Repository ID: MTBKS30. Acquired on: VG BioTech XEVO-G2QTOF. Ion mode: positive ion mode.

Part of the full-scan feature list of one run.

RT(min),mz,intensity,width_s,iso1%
2.48,373.122,2.2e2,7,-
2.49,110.020,3.3e2,7,-
2.49,709.195,2.8e2,8,-
2.49,337.091,1.8e2,10,-
2.49,710.207,1.5e2,5,-
2.49,662.177,1.3e2,4,-
2.50,158.001,4.5e2,13,-
2.50,185.043,3.3e2,4,-
2.50,225.079,2.4e2,5,-
2.50,1014.281,2.2e2,3,-
2.50,147.066,1.6e2,7,-
2.51,219.049,6.0e2,3,-
2.51,147.039,2.5e2,6,-
2.51,522.201,1.9e2,3,-
2.51,166.084,1.4e2,3,-
2.52,117.054,3.7e2,3,-
2.52,1014.254,3.4e2,12,-
2.52,169.047,2.8e2,3,-
2.52,232.153,2.5e2,3,-
2.52,147.043,2.5e2,6,-
2.52,186.954,2.4e2,5,-
2.52,169.975,1.6e2,8,-
2.52,154.987,1.3e2,5,-
2.52,101.096,1.3e2,2,-
2.53,421.165,3.1e2,7,-
2.53,658.141,2.9e2,15,-
2.53,339.154,2.2e2,6,-
2.53,1012.229,1.7e2,12,-
2.53,325.113,1.7e2,8,-
2.53,127.109,1.6e2,12,-
2.53,229.153,1.1e2,4,-
2.54,240.159,4.1e2,3,-
2.54,178.047,3.2e2,4,-
2.54,127.039,2.9e2,4,-
2.54,113.964,2.0e2,19,-
2.54,169.978,1.7e2,9,-
2.55,179.034,2.4e2,8,-
2.55,143.071,1.5e2,5,-
2.56,209.151,4.2e2,5,-
2.56,355.095,3.8e2,5,-
2.56,105.071,3.3e2,4,-
2.56,122.097,3.0e2,4,-
2.56,177.051,2.8e2,7,-
2.56,212.068,2.8e2,4,-
2.56,169.123,2.2e2,7,-
2.56,489.143,1.5e2,5,-
2.59,387.152,4.2e2,4,-
2.59,213.073,3.8e2,4,-
2.59,155.070,3.7e2,5,-
2.59,423.187,2.6e2,5,-
2.59,249.117,2.2e2,5,-
2.59,113.061,1.7e2,4,-
2.59,440.155,1.5e2,6,-
2.60,146.116,4.5e2,3,-
2.60,135.101,4.2e2,4,-
2.60,341.132,2.7e2,6,-
2.60,170.080,2.4e2,4,-
2.60,727.203,2.4e2,6,-
2.60,1012.248,2.2e2,30,-
2.60,384.154,2.1e2,6,-
2.60,163.060,1.5e2,6,-
2.60,277.072,1.5e2,5,-
2.60,138.055,1.3e2,6,-
2.61,345.132,3.6e2,6,-
2.61,348.141,3.6e2,5,-
2.61,225.149,2.2e2,9,-
2.61,341.138,2.1e2,6,-
2.61,171.994,1.5e2,11,-
2.62,1014.288,2.4e2,12,48
2.62,405.170,2.3e2,3,-
2.62,345.139,2.1e2,11,-
2.62,327.128,2.1e2,12,-
2.62,147.079,2.0e2,5,-
2.62,369.117,1.7e2,26,-
2.62,163.075,1.5e2,5,-
2.62,208.103,1.4e2,7,-
2.62,186.957,1.4e2,9,-
2.63,519.149,3.6e2,6,-
2.63,295.081,3.2e2,3,-
2.63,181.047,2.9e2,8,-
2.63,229.154,2.4e2,3,-
2.63,158.117,1.8e2,4,-
2.63,329.130,1.8e2,7,-
2.63,135.044,1.5e2,7,-
2.63,487.136,1.5e2,7,-
2.64,273.063,4.2e2,5,-
2.64,708.200,4.0e2,9,-
2.64,404.235,2.6e2,8,-
2.64,1013.266,1.5e2,12,-
2.64,307.094,1.4e2,3,-
2.66,142.086,6.1e2,5,-
2.66,356.103,4.8e2,10,35
2.66,167.071,3.6e2,5,-
2.66,747.144,3.0e2,7,-
2.66,141.957,2.2e2,24,-
2.66,172.097,1.8e2,6,-
2.66,346.149,1.7e2,14,-
2.66,209.120,1.5e2,9,-
2.66,442.164,1.4e2,13,-
2.66,188.957,1.4e2,10,-
2.68,516.116,4.3e2,23,-
2.68,165.092,2.3e2,5,-
2.72,516.124,4.0e2,10,-
2.72,249.124,3.0e2,15,-
2.72,345.648,1.5e2,6,-
2.74,169.048,6.1e2,7,-
2.74,339.154,6.0e2,5,-
2.74,619.242,3.6e2,10,-
2.74,139.038,3.5e2,13,-
2.74,167.067,3.1e2,14,-
2.74,762.130,2.5e2,12,-
2.74,500.125,2.2e2,10,-
2.74,801.127,1.3e2,15,-
2.76,1470.284,5.6e2,10,29
2.76,1090.752,5.4e2,7,30
2.76,1116.211,5.3e2,7,24
2.76,762.111,4.8e2,12,58
2.76,748.164,4.7e2,13,-
2.76,1089.253,4.7e2,11,81
2.76,346.128,4.4e2,5,-
2.76,157.049,3.6e2,11,-
2.76,175.059,3.3e2,13,-
2.76,159.118,1.9e2,11,-
2.76,749.150,1.6e2,11,-
2.76,1368.368,1.6e2,10,-
2.76,1420.416,1.5e2,13,-
2.76,163.112,1.2e2,19,-
2.78,727.216,5.3e2,15,-
2.78,481.137,4.6e2,8,-
2.78,1415.378,4.2e2,7,-
2.78,737.171,2.4e2,15,-
2.78,706.170,2.3e2,21,-
2.78,734.647,2.3e2,8,123
2.78,327.120,1.6e2,9,-
2.80,345.132,2.7e2,10,-
2.85,443.233,5.1e2,6,-
2.85,705.152,4.7e2,10,-
2.85,712.219,3.5e2,16,-
2.85,296.062,3.3e2,9,-
2.85,382.065,2.0e2,19,-
2.85,315.123,2.0e2,13,-
2.85,127.076,2.0e2,9,-
2.85,727.233,1.9e2,11,-
2.85,674.161,1.6e2,12,-
2.85,1092.266,1.3e2,11,-
2.87,1415.397,4.4e2,8,-
2.87,516.132,3.8e2,8,-
2.87,535.142,3.0e2,15,-
2.87,735.656,3.0e2,7,-
2.87,690.172,2.2e2,10,-
2.87,748.149,2.0e2,7,-
2.87,723.183,2.0e2,21,-
2.87,325.106,1.5e2,23,-
2.87,531.112,1.4e2,9,-
2.89,487.124,5.6e2,14,-
2.89,225.113,4.2e2,5,-
2.89,1415.348,4.0e2,15,-
2.89,189.095,3.4e2,11,-
2.89,689.179,2.5e2,8,-
2.89,513.102,1.8e2,13,-
2.89,341.068,1.7e2,10,-
2.91,147.079,3.7e2,14,-
2.91,488.128,3.0e2,14,-
2.91,515.172,1.4e2,5,-
2.93,189.088,5.5e2,10,-
2.93,673.184,1.6e2,8,-
2.97,171.139,3.9e2,7,-
2.97,158.003,3.0e2,13,-
2.97,155.108,2.8e2,15,-
2.97,389.158,2.4e2,11,-
2.97,213.113,2.3e2,14,-
2.97,533.127,2.2e2,15,-
2.97,151.075,1.8e2,12,-
2.97,407.137,1.7e2,8,-
2.97,241.142,1.2e2,15,-
2.97,675.194,1.1e2,9,-
2.99,223.133,5.3e2,3,-
2.99,153.053,3.1e2,6,-
2.99,323.126,3.0e2,6,-
2.99,110.019,2.3e2,17,-
2.99,158.964,2.3e2,22,-
2.99,121.064,2.0e2,19,-
2.99,325.073,1.4e2,14,-
3.01,161.059,4.7e2,3,-
3.01,147.043,2.6e2,22,-
3.01,658.170,2.5e2,4,-
3.03,197.081,6.1e2,5,-
3.03,273.057,5.8e2,10,-
3.03,153.126,5.0e2,4,-
3.03,207.065,4.9e2,7,-
3.03,580.212,3.9e2,9,-
3.03,313.069,3.1e2,3,-
3.03,747.173,2.7e2,13,-
3.03,240.162,2.6e2,4,-
3.03,153.091,2.5e2,15,-
3.03,151.112,1.7e2,13,-
3.03,387.204,1.6e2,9,-
3.03,135.117,1.5e2,4,-
3.03,500.144,1.4e2,14,-
3.04,388.139,1.9e2,14,-
